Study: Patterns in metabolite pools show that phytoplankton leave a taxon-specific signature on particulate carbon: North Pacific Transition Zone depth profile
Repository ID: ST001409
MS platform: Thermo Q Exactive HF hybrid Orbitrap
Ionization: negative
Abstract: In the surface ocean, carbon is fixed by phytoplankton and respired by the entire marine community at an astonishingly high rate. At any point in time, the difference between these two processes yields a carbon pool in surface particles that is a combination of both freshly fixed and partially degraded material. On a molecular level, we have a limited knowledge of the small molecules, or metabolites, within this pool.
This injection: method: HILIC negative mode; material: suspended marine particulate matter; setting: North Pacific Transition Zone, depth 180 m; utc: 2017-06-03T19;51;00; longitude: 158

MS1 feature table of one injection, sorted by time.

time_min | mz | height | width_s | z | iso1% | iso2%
4.80 | 71.013 | 2.5e5 | 33 | - | - | -
4.81 | 138.019 | 1.7e5 | 41 | - | - | -
4.81 | 144.975 | 9.2e4 | 6 | - | - | -
4.83 | 227.571 | 2.1e5 | 22 | - | - | -
4.83 | 112.985 | 1.4e5 | 35 | - | - | -
4.84 | 61.002 | 4.8e5 | 10 | - | - | -
4.84 | 171.066 | 1.1e5 | 15 | - | - | -
4.86 | 61.005 | 1.7e5 | 14 | - | - | -
4.86 | 160.911 | 1.5e5 | 103 | - | - | -
4.87 | 157.015 | 1.5e5 | 17 | - | - | -
4.87 | 89.023 | 1.5e5 | 7 | - | - | -
4.87 | 199.170 | 1.1e5 | 10 | - | - | -
4.90 | 435.805 | 2.3e5 | 5 | - | - | -
4.90 | 61.037 | 1.8e5 | 9 | - | - | -
4.92 | 194.868 | 3.3e5 | 17 | - | - | -
4.92 | 194.076 | 2.1e5 | 26 | - | - | -
4.92 | 296.799 | 2.1e5 | 13 | - | - | -
4.92 | 196.867 | 2.0e5 | 24 | - | - | -
4.92 | 305.764 | 1.7e5 | 14 | - | - | -
4.92 | 107.933 | 1.5e5 | 25 | - | - | -
4.92 | 430.836 | 1.4e5 | 11 | - | - | -
4.93 | 292.802 | 3.3e5 | 14 | - | - | -
4.93 | 207.865 | 3.1e5 | 15 | - | - | -
4.93 | 130.930 | 2.8e5 | 13 | - | - | -
4.93 | 301.768 | 2.0e5 | 16 | - | - | -
4.93 | 517.770 | 1.3e5 | 14 | - | - | -
4.93 | 417.839 | 1.2e5 | 8 | - | - | -
4.93 | 238.128 | 1.2e5 | 9 | - | - | -
4.95 | 216.830 | 3.2e5 | 19 | - | - | -
4.95 | 515.773 | 1.3e5 | 6 | - | - | -
4.96 | 303.766 | 3.1e5 | 16 | - | - | -
4.98 | 102.055 | 1.1e5 | 28 | - | - | -
5.01 | 105.935 | 3.6e5 | 26 | - | - | -
5.01 | 61.009 | 2.0e5 | 44 | - | - | -
5.03 | 348.870 | 2.0e5 | 39 | - | - | -
5.03 | 437.803 | 2.0e5 | 18 | - | - | -
5.03 | 562.875 | 1.4e5 | 17 | - | - | -
5.03 | 132.867 | 1.2e5 | 9 | - | - | -
5.04 | 61.004 | 2.1e5 | 7 | - | - | -
5.04 | 100.039 | 8.7e4 | 7 | - | - | -
5.06 | 256.087 | 1.7e5 | 17 | - | - | -
5.09 | 125.899 | 3.6e5 | 23 | - | - | -
5.09 | 127.896 | 1.5e5 | 19 | - | - | -
5.09 | 132.929 | 1.3e5 | 5 | - | - | -
5.10 | 134.864 | 8.3e4 | 7 | - | - | -
5.12 | 78.918 | 1.4e5 | 9 | - | - | -
5.13 | 157.050 | 1.4e5 | 42 | - | - | -
5.13 | 88.003 | 1.1e5 | 8 | - | - | -
5.15 | 158.008 | 1.3e5 | 15 | - | - | -
5.15 | 104.042 | 9.0e4 | 5 | - | - | -
5.16 | 80.011 | 1.8e5 | 11 | - | - | -
5.19 | 250.037 | 1.9e5 | 20 | - | - | -
5.19 | 80.916 | 1.2e5 | 6 | - | - | -
5.22 | 284.268 | 1.9e5 | 98 | - | - | -
5.24 | 217.836 | 3.3e5 | 9 | - | - | -
5.24 | 215.074 | 1.0e5 | 6 | - | - | -
5.24 | 79.956 | 9.3e4 | 10 | - | - | -
5.25 | 60.957 | 2.4e5 | 7 | - | - | -
5.25 | 100.039 | 1.7e5 | 10 | - | - | -
5.25 | 438.808 | 1.2e5 | 9 | - | - | -
5.27 | 137.940 | 1.3e5 | 66 | - | - | -
5.27 | 338.910 | 9.7e4 | 8 | - | - | -
5.28 | 304.771 | 1.5e5 | 8 | - | - | -
5.28 | 157.050 | 1.3e5 | 13 | - | - | -
5.31 | 60.967 | 4.6e5 | 8 | - | - | -
5.31 | 104.042 | 1.1e5 | 5 | - | - | -
5.33 | 158.911 | 1.8e5 | 61 | - | - | -
5.33 | 72.992 | 1.8e5 | 25 | - | - | -
5.34 | 154.087 | 1.6e5 | 106 | - | - | -
5.34 | 112.998 | 1.2e5 | 21 | - | - | -
5.36 | 61.002 | 3.2e5 | 8 | - | - | -
5.36 | 251.032 | 1.2e5 | 12 | - | - | -
5.37 | 273.077 | 2.5e5 | 13 | - | - | -
5.37 | 80.011 | 1.5e5 | 37 | - | - | -
5.37 | 226.054 | 1.4e5 | 12 | - | - | -
5.37 | 138.019 | 1.3e5 | 31 | - | - | -
5.37 | 223.872 | 1.1e5 | 7 | - | - | -
5.39 | 146.965 | 4.7e5 | 14 | - | - | -
5.39 | 227.570 | 2.2e5 | 35 | - | - | -
5.39 | 101.023 | 1.6e5 | 25 | - | - | -
5.40 | 63.991 | 1.8e5 | 13 | - | - | -
5.42 | 61.027 | 3.7e5 | 46 | - | - | -
5.42 | 248.894 | 3.2e5 | 8 | - | - | -
5.45 | 157.015 | 1.2e5 | 31 | - | - | -
5.46 | 127.897 | 9.0e4 | 10 | - | - | -
5.48 | 60.973 | 1.6e5 | 9 | - | - | -
5.48 | 199.170 | 1.3e5 | 15 | - | - | -
5.49 | 171.067 | 1.7e5 | 9 | - | - | -
5.49 | 163.062 | 1.6e5 | 9 | - | - | -
5.51 | 92.024 | 4.0e5 | 7 | - | - | -
5.51 | 82.029 | 3.3e5 | 21 | - | - | -
5.51 | 136.051 | 3.3e5 | 5 | - | - | -
5.51 | 148.051 | 3.1e5 | 6 | - | - | -
5.51 | 121.051 | 2.8e5 | 10 | - | - | -
5.51 | 120.056 | 2.8e5 | 12 | - | - | -
5.51 | 81.045 | 2.7e5 | 17 | - | - | -
5.51 | 124.051 | 2.6e5 | 7 | - | - | -
5.51 | 150.067 | 2.1e5 | 6 | - | - | -
5.51 | 107.024 | 2.0e5 | 6 | - | - | -
5.51 | 105.045 | 2.0e5 | 12 | - | - | -
